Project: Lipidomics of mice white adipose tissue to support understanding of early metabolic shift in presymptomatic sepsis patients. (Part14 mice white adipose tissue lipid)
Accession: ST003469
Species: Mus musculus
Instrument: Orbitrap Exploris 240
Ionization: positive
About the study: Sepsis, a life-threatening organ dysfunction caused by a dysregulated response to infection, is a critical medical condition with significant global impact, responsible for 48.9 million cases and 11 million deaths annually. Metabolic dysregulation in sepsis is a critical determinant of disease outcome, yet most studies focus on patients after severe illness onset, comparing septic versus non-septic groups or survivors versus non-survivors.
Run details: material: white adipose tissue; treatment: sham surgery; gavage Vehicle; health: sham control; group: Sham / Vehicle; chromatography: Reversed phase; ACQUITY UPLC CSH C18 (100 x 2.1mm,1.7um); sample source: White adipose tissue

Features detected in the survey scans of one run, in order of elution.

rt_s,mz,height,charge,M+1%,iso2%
832,1142.220,3.0e6,1,113,-
832,1257.107,2.3e6,1,120,-
832,1263.193,1.9e6,-,-,-
832,1202.225,1.6e6,1,99,-
832,1262.193,1.4e6,-,-,-
832,1245.134,1.1e6,1,55,-
832,949.199,1.1e6,-,-,-
832,696.240,9.0e5,-,-,-
832,697.240,8.3e5,-,-,-
832,1071.221,7.5e5,-,-,-
832,1249.291,7.4e5,-,-,-
832,1115.189,7.4e5,1,77,-
832,594.582,7.1e5,-,-,-
832,1246.286,6.5e5,-,-,-
832,548.503,5.2e5,-,-,-
832,1306.253,4.8e5,-,-,-
832,1280.315,4.6e5,-,-,-
832,288.922,4.5e5,-,-,-
832,630.193,4.4e5,-,-,-
832,1104.317,3.0e6,1,58,-
832,1158.362,2.7e6,1,95,105
832,1039.250,2.3e6,1,102,73
832,1118.330,1.9e6,-,-,-
832,950.199,1.3e6,1,85,61
832,1043.226,1.1e6,-,-,-
832,815.698,1.0e6,-,-,-
832,1192.237,9.5e5,-,-,-
832,1252.198,7.1e5,1,75,-
832,1307.257,7.0e5,1,106,107
832,1358.306,6.2e5,1,94,-
832,1248.288,5.8e5,-,-,-
833,1268.264,6.3e6,-,-,-
833,1444.382,6.2e6,1,139,-
833,1271.259,2.1e6,1,64,29
833,1323.327,1.5e6,1,116,-
834,1266.268,3.7e6,-,-,-
834,1287.270,2.6e6,-,-,-
834,1068.241,2.3e6,1,96,-
834,1333.223,1.3e6,-,-,-
834,1072.234,9.3e5,-,-,-
834,692.582,8.6e5,-,-,-
834,1054.220,4.4e6,-,-,-
834,669.543,4.3e6,-,-,-
834,1056.220,3.0e6,1,54,-
834,685.517,1.6e6,-,-,-
834,1209.281,1.5e6,-,-,-
834,1372.266,5.4e5,-,-,-
835,698.255,5.3e6,-,-,-
835,699.256,4.1e6,-,-,-
835,700.254,3.0e6,-,-,-
835,1164.282,2.6e6,-,-,-
835,646.613,2.2e6,-,-,-
835,1388.284,1.1e6,-,-,-
835,1106.316,7.2e5,-,-,-
835,764.574,1.4e6,-,-,-
836,268.978,5.1e6,-,-,-
836,1247.359,4.8e6,-,-,-
836,1135.343,3.4e6,-,-,-
836,225.043,2.3e6,-,-,-
837,1224.157,6.1e6,-,-,-
837,1261.373,4.5e6,-,-,-
837,285.010,3.4e6,-,-,-
837,1310.196,3.1e6,1,130,-
837,1205.325,2.8e6,-,-,-
837,1086.321,2.4e6,-,-,-
837,305.591,2.3e6,-,-,-
837,305.092,2.1e6,-,-,-
837,305.841,2.1e6,-,-,-
837,341.018,2.1e6,-,-,-
837,227.450,1.9e6,-,-,-
837,308.026,1.3e6,-,-,-
837,355.070,6.6e6,1,21,22
837,1185.306,6.2e6,1,113,-
837,1224.198,5.3e6,3,111,-
837,1172.305,5.0e6,1,100,-
837,1206.324,4.4e6,-,-,-
837,1367.258,3.5e6,1,120,85
837,1088.323,3.2e6,-,-,-
837,305.342,2.3e6,-,-,-
837,445.120,1.9e6,-,-,-
837,1288.270,1.8e6,-,-,-
837,305.331,1.8e6,-,-,-
837,776.233,1.3e6,-,-,-
837,850.250,1.3e6,-,-,-
838,1163.284,2.8e6,-,-,-
838,1141.206,1.8e6,-,-,-
839,299.062,6.5e6,-,-,-
839,1370.265,2.2e6,1,79,-
839,415.037,1.7e6,-,-,-
839,1082.378,6.3e6,1,88,63
839,1041.192,5.3e6,-,-,-
839,1041.482,4.5e6,-,-,-
839,982.294,3.3e6,1,76,62
839,963.252,3.2e6,-,-,-
839,965.250,3.1e6,1,37,-
839,1242.171,2.5e6,-,-,-
839,429.088,2.4e6,-,-,-
839,1081.362,2.2e6,-,-,-
839,260.088,1.1e6,-,-,-
839,260.338,1.0e6,-,-,-
840,999.289,3.0e6,-,-,-
840,937.307,3.0e6,1,86,56
840,936.306,2.7e6,-,-,-
840,1280.223,2.6e6,-,-,-
840,1265.207,1.6e6,-,-,-
840,1067.350,1.5e6,-,-,-
840,718.598,1.3e6,-,-,-
841,1445.256,6.4e6,1,69,38
841,1308.299,1.9e6,1,85,-
841,1341.337,1.5e6,-,-,-
841,764.574,1.5e6,-,-,-
841,1002.285,1.3e6,-,-,-
841,1194.233,8.5e5,-,-,-
841,1323.324,5.2e6,1,110,87
841,564.644,4.5e6,1,48,-
841,1392.191,2.5e6,1,68,-
841,1159.365,1.5e6,1,93,55
841,1414.222,1.0e6,1,119,-
841,1345.241,8.6e5,-,-,-
841,1313.298,8.4e5,-,-,-
841,639.660,5.1e5,-,-,-
842,966.316,3.1e6,1,78,69
842,1281.309,1.6e6,1,89,91
842,570.458,4.0e5,-,-,-
843,1203.225,3.0e6,-,-,-
843,1096.217,2.7e6,1,82,55
843,1079.232,1.9e6,-,-,-
843,1202.225,1.9e6,-,-,-
843,1197.140,1.9e6,1,97,-
843,1370.363,1.5e6,1,135,-
843,1177.384,1.4e6,1,99,-
843,1140.734,1.4e6,1,97,-
843,1177.036,1.3e6,-,-,-
843,876.267,1.2e6,1,65,48
843,1280.312,1.2e6,-,-,-
843,1185.162,1.1e6,-,-,-
843,1248.289,6.1e5,-,-,-
843,624.236,3.7e5,-,-,-
843,1207.301,6.6e6,-,-,-
843,1117.338,3.9e6,1,101,58
843,1102.317,3.6e6,1,90,99
843,1206.302,3.6e6,-,-,-
843,1080.236,3.1e6,-,-,-
843,1095.216,2.3e6,-,-,-
843,1039.250,2.0e6,1,82,-
843,1159.183,1.9e6,1,107,-
843,949.199,1.2e6,1,90,101
843,1346.239,8.5e5,1,111,-
843,554.176,6.8e5,-,-,-
843,1403.240,6.6e5,-,-,-
843,1449.158,6.4e5,1,76,-
843,1069.132,5.8e5,-,-,-
843,879.267,5.7e5,-,-,-
843,1071.133,5.7e5,-,-,-
843,1446.162,5.6e5,-,-,-
843,1145.360,4.5e5,-,-,-
844,1081.235,3.5e6,1,77,43
844,304.300,3.8e5,-,-,-
845,593.598,1.5e6,1,44,-
845,666.687,1.3e6,1,36,-
845,1481.241,1.0e6,-,-,-
845,710.630,7.9e5,-,-,-
845,670.242,4.7e5,-,-,-
845,629.554,4.7e5,-,-,-
845,831.693,4.0e5,-,-,-
845,966.226,4.8e6,1,92,86
845,654.567,3.8e6,1,55,11
845,1227.306,2.7e6,-,-,-
845,1022.290,8.0e5,-,-,-
845,665.461,4.9e5,-,-,-
845,361.366,4.3e5,-,-,-
845,696.614,4.0e5,-,-,-
846,1026.283,1.4e6,1,72,64
846,708.512,1.3e6,-,-,-
846,659.522,9.7e5,-,-,-
846,1132.275,7.6e5,-,-,-
846,1429.238,6.9e5,-,-,-
847,1140.208,1.3e6,-,-,-
847,624.629,1.1e6,1,36,-
847,1444.376,6.8e5,-,-,-
847,675.496,6.4e5,-,-,-
847,1157.268,4.9e5,-,-,-
847,1461.211,4.7e5,1,136,-
847,1464.214,3.7e5,-,-,-
847,1141.208,1.7e6,-,-,-
847,1299.345,1.4e6,1,64,36
847,1100.217,1.2e6,-,-,-
847,1307.293,7.9e5,-,-,-
847,548.504,7.5e5,-,-,-
847,1431.331,5.2e5,1,103,-
847,1306.291,5.2e5,-,-,-
848,1158.289,6.2e6,-,-,-
848,1190.309,5.4e6,1,118,-
848,1250.224,2.6e6,1,115,-
848,1355.254,2.0e6,1,91,71
848,1138.172,2.0e6,1,61,-
848,1143.266,1.9e6,-,-,-
848,1137.172,1.5e6,-,-,-
848,1010.252,1.5e6,1,74,70
848,1101.217,1.4e6,1,68,42
